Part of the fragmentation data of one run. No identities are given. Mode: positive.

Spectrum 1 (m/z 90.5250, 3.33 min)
(88.017 100%)

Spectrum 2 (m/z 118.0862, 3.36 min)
(98.981 19%)|(118.086 100%)

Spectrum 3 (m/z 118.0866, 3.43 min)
(117.885 17%)|(118.085 100%)

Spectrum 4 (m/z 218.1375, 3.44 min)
(80.949 27%)|(99.052 63%)|(113.064 31%)|(113.098 41%)|(141.086 42%)|(176.008 11%)|(183.134 61%)|(189.092 25%)|(195.076 55%)|(195.098 47%)|(200.196 52%)|(201.066 32%)|(204.062 51%)|(218.134 100%)

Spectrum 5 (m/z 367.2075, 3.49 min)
(111.084 41%)|(117.090 47%)|(121.989 55%)|(128.992 32%)|(154.092 14%)|(161.094 32%)|(180.082 34%)|(227.140 45%)|(227.179 13%)|(241.079 42%)|(245.077 42%)|(251.126 41%)|(281.135 54%)|(291.173 34%)|(306.133 54%)|(309.167 34%)|(326.000 32%)|(331.157 32%)|(331.186 26%)|(347.162 29%)|(348.022 36%)|(351.232 47%)|(364.865 20%)|(365.131 22%)|(365.161 43%)|(365.188 34%)|(367.205 100%)

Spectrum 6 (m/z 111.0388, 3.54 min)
(74.982 90%)|(87.001 40%)|(96.011 86%)|(97.026 100%)|(100.010 80%)

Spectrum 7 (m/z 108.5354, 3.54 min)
(81.524 30%)|(87.005 57%)|(97.516 37%)|(98.516 100%)|(100.161 27%)|(100.238 37%)

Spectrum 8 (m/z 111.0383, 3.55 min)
(77.998 70%)|(83.048 68%)|(87.002 55%)|(88.021 67%)|(90.029 64%)|(96.007 25%)|(99.014 88%)|(99.867 55%)|(105.991 100%)|(108.037 49%)

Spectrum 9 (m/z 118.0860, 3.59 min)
(100.024 20%)|(118.085 100%)

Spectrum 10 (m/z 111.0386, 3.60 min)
(88.017 41%)|(96.009 36%)|(97.032 57%)|(99.011 100%)

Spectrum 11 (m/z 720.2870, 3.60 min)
(109.029 22%)|(149.050 20%)|(181.050 100%)|(182.043 19%)|(209.134 23%)|(219.096 23%)|(222.120 21%)|(245.095 21%)|(281.125 31%)|(284.069 18%)|(287.127 22%)|(292.052 20%)|(295.138 27%)|(308.077 18%)|(314.009 20%)|(325.088 22%)|(331.172 26%)|(343.104 53%)|(343.151 20%)|(357.139 18%)|(405.113 20%)|(414.874 20%)|(429.089 19%)|(457.191 20%)|(475.192 19%)|(493.911 20%)|(534.286 21%)|(673.257 20%)

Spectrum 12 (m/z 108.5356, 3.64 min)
(87.005 76%)|(98.012 60%)|(99.884 18%)|(107.021 100%)

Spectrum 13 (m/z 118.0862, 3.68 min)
(101.062 31%)|(118.087 100%)

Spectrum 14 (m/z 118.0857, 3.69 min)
(117.993 13%)|(118.086 100%)|(118.166 17%)

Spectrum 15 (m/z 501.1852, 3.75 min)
(127.111 25%)|(142.057 20%)|(160.925 30%)|(167.062 24%)|(223.051 36%)|(229.161 25%)|(240.039 22%)|(241.168 24%)|(244.001 33%)|(255.006 41%)|(271.093 21%)|(281.062 23%)|(293.062 30%)|(367.228 25%)|(393.048 29%)|(438.762 21%)|(441.154 100%)|(442.153 20%)|(442.196 26%)|(454.203 21%)|(459.080 23%)|(467.269 25%)|(469.140 23%)|(469.170 23%)|(482.181 21%)|(483.260 24%)|(499.165 24%)|(499.307 26%)

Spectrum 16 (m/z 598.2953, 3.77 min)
(119.082 45%)|(140.067 65%)|(167.064 60%)|(181.949 51%)|(184.072 100%)|(185.065 38%)|(189.125 43%)|(200.089 43%)|(211.038 51%)|(211.099 37%)|(217.141 68%)|(241.079 47%)|(243.027 39%)|(263.147 47%)|(271.103 42%)|(279.172 52%)|(295.026 50%)|(313.172 51%)|(323.139 36%)|(323.182 48%)|(325.104 53%)|(367.204 37%)|(419.133 44%)|(421.125 39%)|(461.140 51%)|(465.196 40%)|(516.222 45%)|(545.325 37%)

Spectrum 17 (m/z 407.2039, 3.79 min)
(137.060 31%)|(155.105 27%)|(167.063 29%)|(189.108 29%)|(191.076 40%)|(193.101 31%)|(196.124 35%)|(203.055 24%)|(220.115 21%)|(221.158 42%)|(227.119 40%)|(233.081 30%)|(245.127 57%)|(245.955 27%)|(246.137 52%)|(251.115 27%)|(257.071 31%)|(265.098 27%)|(274.061 28%)|(275.121 38%)|(293.144 44%)|(369.043 20%)|(371.142 32%)|(371.171 29%)|(373.186 44%)|(386.213 24%)|(389.172 23%)|(407.208 100%)

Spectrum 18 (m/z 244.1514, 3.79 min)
(95.086 20%)|(97.028 27%)|(99.042 19%)|(121.075 28%)|(134.961 26%)|(163.107 18%)|(163.172 10%)|(168.107 16%)|(189.108 15%)|(191.104 19%)|(192.147 18%)|(200.117 9%)|(209.122 30%)|(209.154 30%)|(225.065 26%)|(227.128 100%)|(227.209 3%)|(228.134 26%)|(237.971 19%)|(238.042 14%)

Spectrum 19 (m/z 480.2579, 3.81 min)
(83.048 19%)|(107.019 23%)|(107.049 54%)|(108.052 16%)|(110.093 17%)|(133.084 14%)|(134.067 16%)|(145.049 14%)|(171.074 16%)|(173.066 20%)|(175.107 14%)|(189.134 24%)|(221.084 19%)|(224.109 25%)|(235.079 18%)|(265.095 19%)|(280.123 18%)|(283.167 100%)|(284.174 18%)|(284.800 19%)|(336.208 16%)|(337.175 17%)|(349.132 16%)|(379.097 15%)|(394.188 15%)|(418.148 20%)|(447.265 15%)|(478.282 19%)

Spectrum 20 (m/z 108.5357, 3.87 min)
(93.311 5%)|(96.011 36%)|(98.511 100%)

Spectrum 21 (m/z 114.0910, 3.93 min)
(113.964 20%)|(114.089 100%)|(114.117 19%)

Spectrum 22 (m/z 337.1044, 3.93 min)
(111.077 41%)|(114.087 44%)|(120.080 37%)|(123.113 39%)|(145.053 32%)|(145.101 42%)|(151.081 46%)|(152.102 31%)|(168.058 18%)|(191.117 32%)|(208.068 27%)|(222.125 37%)|(263.976 30%)|(272.155 27%)|(283.012 23%)|(283.229 29%)|(290.181 31%)|(318.159 14%)|(318.183 27%)|(319.131 36%)|(321.180 14%)|(326.097 25%)|(332.885 11%)|(335.064 28%)|(335.179 65%)|(335.239 39%)|(337.100 100%)

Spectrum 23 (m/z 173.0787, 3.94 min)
(118.058 40%)|(149.942 38%)|(173.075 100%)

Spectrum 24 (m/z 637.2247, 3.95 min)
(99.044 52%)|(123.085 38%)|(175.107 37%)|(177.054 43%)|(202.059 44%)|(205.844 42%)|(255.099 36%)|(273.176 36%)|(307.962 40%)|(313.087 44%)|(325.194 36%)|(346.085 36%)|(354.194 38%)|(369.039 61%)|(387.022 52%)|(394.824 41%)|(404.246 41%)|(408.108 40%)|(440.142 100%)|(489.095 44%)|(494.296 48%)|(551.251 42%)|(554.555 45%)|(576.332 42%)|(603.700 40%)|(607.217 40%)|(633.343 40%)|(637.223 98%)

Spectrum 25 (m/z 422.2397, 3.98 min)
(97.105 66%)|(125.098 41%)|(139.069 54%)|(143.064 44%)|(157.077 37%)|(171.108 40%)|(175.102 50%)|(193.090 37%)|(209.076 53%)|(213.110 72%)|(213.120 41%)|(213.127 67%)|(214.114 35%)|(215.104 34%)|(217.118 100%)|(225.149 33%)|(231.152 41%)|(257.056 39%)|(266.155 58%)|(361.199 49%)|(369.215 39%)|(379.256 36%)|(386.319 50%)|(387.201 70%)|(387.233 48%)|(389.958 39%)|(405.238 33%)|(407.041 34%)

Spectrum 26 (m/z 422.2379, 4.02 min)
(99.040 56%)|(115.079 71%)|(133.123 71%)|(137.053 70%)|(143.111 88%)|(171.129 72%)|(196.141 54%)|(209.079 72%)|(217.151 100%)|(227.134 72%)|(236.132 57%)|(243.127 73%)|(245.133 48%)|(249.136 48%)|(257.109 52%)|(285.166 57%)|(330.196 60%)|(348.653 99%)|(363.215 74%)|(369.253 56%)|(385.227 61%)|(386.216 80%)|(387.284 50%)|(388.199 82%)|(403.263 52%)|(404.174 55%)|(404.202 50%)|(405.216 52%)

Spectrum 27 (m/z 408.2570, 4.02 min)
(130.031 70%)|(149.104 42%)|(157.084 100%)|(165.098 45%)|(168.118 35%)|(171.097 50%)|(172.098 45%)|(179.073 63%)|(184.071 53%)|(203.133 50%)|(203.177 62%)|(208.089 44%)|(213.106 43%)|(217.151 46%)|(227.128 35%)|(231.115 37%)|(245.124 39%)|(248.180 38%)|(253.162 35%)|(284.224 40%)|(301.132 41%)|(342.235 40%)|(355.206 62%)|(359.237 40%)|(373.216 71%)|(374.241 40%)|(391.336 50%)|(393.248 51%)

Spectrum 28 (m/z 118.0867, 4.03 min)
(118.087 100%)|(118.123 19%)

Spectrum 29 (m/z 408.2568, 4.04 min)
(99.076 25%)|(105.084 36%)|(147.115 23%)|(181.116 19%)|(187.137 23%)|(191.065 30%)|(200.993 27%)|(205.083 19%)|(227.124 22%)|(231.123 22%)|(241.301 26%)|(245.138 40%)|(252.963 19%)|(254.087 19%)|(261.113 22%)|(273.150 22%)|(297.160 20%)|(312.985 26%)|(315.170 26%)|(316.049 19%)|(355.209 40%)|(373.220 100%)|(374.238 23%)|(390.287 18%)|(391.235 24%)|(391.277 27%)|(392.241 27%)|(408.257 18%)

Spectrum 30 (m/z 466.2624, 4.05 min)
(121.044 57%)|(131.050 84%)|(135.126 72%)|(138.060 66%)|(151.108 72%)|(168.107 66%)|(199.095 72%)|(218.088 100%)|(227.119 55%)|(231.064 57%)|(234.071 82%)|(243.160 70%)|(245.120 68%)|(257.144 61%)|(257.183 66%)|(265.137 63%)|(275.151 91%)|(289.162 71%)|(326.776 51%)|(343.203 82%)|(350.191 68%)|(354.232 53%)|(367.437 82%)|(381.163 86%)|(419.251 57%)|(431.221 57%)|(446.219 72%)|(449.176 51%)

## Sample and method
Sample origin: Homo sapiens
Instrument: maXis
Study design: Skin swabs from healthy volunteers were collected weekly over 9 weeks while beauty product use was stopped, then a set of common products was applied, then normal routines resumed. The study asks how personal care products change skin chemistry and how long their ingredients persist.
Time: week 0.5
Material: skin swab, Foot
Method: C18 positive ESI, maXis Q-TOF
Treatment: personal products before study
Clinical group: healthy
Dataset: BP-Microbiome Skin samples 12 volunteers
